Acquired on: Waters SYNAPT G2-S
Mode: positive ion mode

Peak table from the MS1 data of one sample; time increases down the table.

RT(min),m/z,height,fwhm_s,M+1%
3.22,329.9281,3.3e2,8,-
3.22,175.9639,2.9e2,13,-
3.22,684.4459,2.3e2,12,-
3.22,126.9472,2.2e2,13,-
3.22,279.0172,1.9e2,11,-
3.25,635.4659,1.2e3,8,-
3.25,233.0423,1.2e3,16,-
3.25,1032.9760,1.2e3,8,58
3.25,758.0059,1.1e3,10,60
3.25,600.0004,1.1e3,10,-
3.25,153.0531,1.1e3,13,-
3.25,233.9692,1.0e3,13,-
3.25,579.9848,9.9e2,8,-
3.25,395.9841,9.5e2,10,-
3.25,812.9985,9.4e2,13,-
3.25,814.0044,8.9e2,13,-
3.25,293.9906,8.1e2,13,-
3.25,601.0004,8.0e2,10,47
3.25,419.9696,7.9e2,10,-
3.25,291.9596,7.7e2,15,-
3.25,244.9855,7.4e2,18,-
3.25,437.9804,7.1e2,10,-
3.25,361.9778,7.0e2,13,-
3.25,194.9704,6.8e2,8,-
3.25,231.9531,6.7e2,11,-
3.25,134.0349,6.0e2,9,-
3.25,197.0424,5.7e2,18,-
3.25,944.9190,5.7e2,13,53
3.25,113.9502,5.7e2,13,-
3.25,165.0534,5.7e2,18,-
3.25,761.0491,5.6e2,22,72
3.25,587.0080,5.6e2,6,-
3.25,331.9695,5.5e2,10,-
3.25,217.9634,5.4e2,11,-
3.25,244.8660,5.3e2,15,-
3.25,291.9750,5.3e2,11,-
3.25,105.0326,5.2e2,15,-
3.25,370.0487,5.1e2,13,-
3.25,423.0029,5.1e2,15,-
3.25,212.9809,5.0e2,11,-
3.25,189.0532,4.7e2,23,-
3.25,503.9464,4.7e2,16,-
3.25,787.5467,4.6e2,10,-
3.25,657.9860,4.2e2,8,-
3.25,592.5060,4.2e2,8,-
3.25,201.0524,3.7e2,18,-
3.25,180.9919,3.7e2,18,-
3.25,389.9737,3.6e2,18,-
3.25,748.0313,3.5e2,13,-
3.25,429.9859,3.5e2,8,-
3.25,621.0567,3.3e2,10,-
3.25,235.0581,3.2e2,20,-
3.25,1024.9935,3.0e2,11,151
3.25,319.9693,3.0e2,16,-
3.25,403.0057,2.9e2,11,-
3.25,316.9955,2.5e2,30,-
3.25,203.0324,2.5e2,25,-
3.25,195.0279,2.0e2,21,-
3.28,377.9744,1.3e3,10,29
3.28,289.0315,1.3e3,13,-
3.28,151.0377,1.3e3,15,18
3.28,466.0050,1.2e3,13,28
3.28,261.0360,1.2e3,17,-
3.28,287.9690,1.2e3,31,22
3.28,251.0523,1.0e3,13,-
3.28,263.0524,1.0e3,10,-
3.28,245.9542,9.9e2,11,-
3.28,766.0733,9.3e2,15,-
3.28,619.0390,9.2e2,17,-
3.28,173.9705,9.1e2,11,-
3.28,583.9946,8.8e2,8,-
3.28,576.0637,8.6e2,13,38
3.28,407.9850,8.4e2,6,-
3.28,275.9812,8.2e2,18,-
3.28,815.0075,7.9e2,8,47
3.28,601.5144,7.5e2,13,116
3.28,441.9893,7.4e2,10,-
3.28,154.9760,7.1e2,15,-
3.28,686.9313,7.1e2,10,-
3.28,598.9908,6.7e2,8,-
3.28,387.9577,6.5e2,11,-
3.28,379.9806,5.7e2,11,-
3.28,1033.4779,5.5e2,8,123
3.28,349.9783,5.4e2,10,-
3.28,205.0473,5.2e2,21,-
3.28,216.9578,5.2e2,23,-
3.28,577.0733,5.1e2,12,-
3.28,217.0473,5.1e2,13,-
3.28,187.9640,5.0e2,8,-
3.28,193.0475,5.0e2,25,-
3.28,240.9755,4.9e2,18,-
3.28,426.9969,4.8e2,8,-
3.28,585.9978,4.8e2,17,-
3.28,303.1317,4.6e2,13,-
3.28,129.0170,4.6e2,15,-
3.28,628.4739,4.3e2,19,-
3.28,424.0056,4.1e2,10,-
3.28,433.9646,3.8e2,15,-
3.28,125.9500,3.4e2,13,-
3.28,443.9947,3.3e2,20,-
3.28,101.0228,3.1e2,23,-
3.28,233.9586,2.9e2,53,-
3.28,806.5138,2.8e2,15,-
3.28,305.9780,2.7e2,22,-
3.28,833.9876,2.7e2,11,-
3.28,323.0513,2.5e2,15,-
3.28,149.0221,2.5e2,33,-
3.28,207.0276,2.4e2,21,-
3.28,201.0707,2.2e2,20,-
3.28,113.0227,2.1e2,21,-
3.28,166.9758,2.0e2,20,-
3.32,602.5226,1.3e3,8,49
3.32,396.0570,9.4e2,13,-
3.32,411.0268,9.3e2,12,-
3.32,391.0351,9.3e2,15,-
3.32,761.0397,8.5e2,28,47
3.32,390.5333,7.8e2,17,-
3.32,134.0335,6.6e2,23,-
3.32,426.9758,6.2e2,22,-
3.32,423.0077,6.1e2,17,-
3.32,583.0167,5.8e2,16,-
3.32,397.5191,5.6e2,17,-
3.32,720.0210,5.4e2,11,33
3.32,831.9672,4.8e2,28,73
3.32,765.0662,4.8e2,22,-
3.32,194.1158,4.3e2,26,-
3.32,233.0243,3.9e2,18,-
3.32,277.9834,3.6e2,17,-
3.32,187.0373,3.4e2,13,-
3.32,389.9616,3.4e2,23,-
3.32,158.9953,2.8e2,13,-
3.32,361.9690,2.8e2,26,-
3.32,273.9754,2.7e2,31,-
3.32,793.0263,2.6e2,13,-
3.32,461.0006,2.1e2,23,-
3.32,588.0332,2.0e2,16,-
3.35,801.2371,9.6e2,7,-
3.35,611.1554,9.5e2,8,-
3.35,388.0831,5.9e2,17,-
3.35,732.0189,4.9e2,15,-
3.35,218.9942,4.9e2,32,-
3.35,258.9867,3.9e2,23,-
3.35,231.9809,2.6e2,28,-
3.35,161.0579,2.3e2,22,-
3.35,228.9794,2.1e2,9,-
3.38,620.0414,3.6e2,17,-
3.38,189.0511,3.2e2,17,-
3.38,262.9850,3.1e2,16,-
3.38,449.0010,2.5e2,28,-
3.41,433.1636,7.4e2,9,-
3.41,248.9895,6.3e2,21,-
3.41,421.0055,5.1e2,25,-
3.41,205.0058,5.0e2,39,-
3.41,239.1470,5.0e2,9,-
3.41,301.0171,2.7e2,18,-
3.41,594.0259,2.6e2,15,-
3.41,138.9672,2.4e2,19,-
3.41,175.0224,1.7e2,12,-
3.44,658.1497,1.3e3,10,-
3.44,230.9787,1.2e3,37,-
3.44,426.9825,8.6e2,10,-
3.44,506.9704,3.3e2,29,-
3.44,583.0210,2.5e2,12,-
3.44,219.0543,1.8e2,15,-
3.47,130.0640,6.2e2,10,-
3.47,381.0259,4.4e2,23,-
3.47,212.9684,3.6e2,28,-
3.47,415.0207,3.2e2,31,-
3.47,391.9990,3.0e2,14,-
3.47,308.0875,2.5e2,20,-
3.50,158.0956,7.4e2,10,-
3.50,196.1678,3.9e2,19,-
3.50,408.9727,2.2e2,11,-
3.50,115.9643,1.7e2,19,-
3.55,411.1211,8.4e2,6,-
3.55,114.0901,2.6e2,24,-
3.55,114.9694,2.3e2,13,-
3.58,200.9839,5.1e2,37,-
3.58,157.0809,3.1e2,15,-
3.58,218.9261,2.6e2,15,-
3.58,380.0646,2.5e2,21,-
3.58,269.9694,2.1e2,12,-
3.60,329.1188,5.0e2,17,-
3.60,77.0380,2.8e2,42,-
3.63,464.9940,4.7e2,9,-
3.63,231.1179,4.6e2,12,-
3.66,335.0731,1.3e3,6,-
3.66,107.0485,1.1e3,11,-
3.66,454.0275,9.7e2,7,-
3.66,382.0531,9.0e2,12,-
3.66,197.0259,8.7e2,9,-
3.66,162.0288,8.3e2,9,-
3.66,197.0419,7.5e2,7,-
3.66,157.0483,6.8e2,6,-
3.66,325.0895,6.6e2,6,-
3.66,406.9967,2.4e2,16,-
3.66,587.0430,1.9e2,16,-
3.69,779.0666,1.1e3,7,-
3.69,379.0598,1.1e3,14,-
3.69,371.1647,9.0e2,21,-
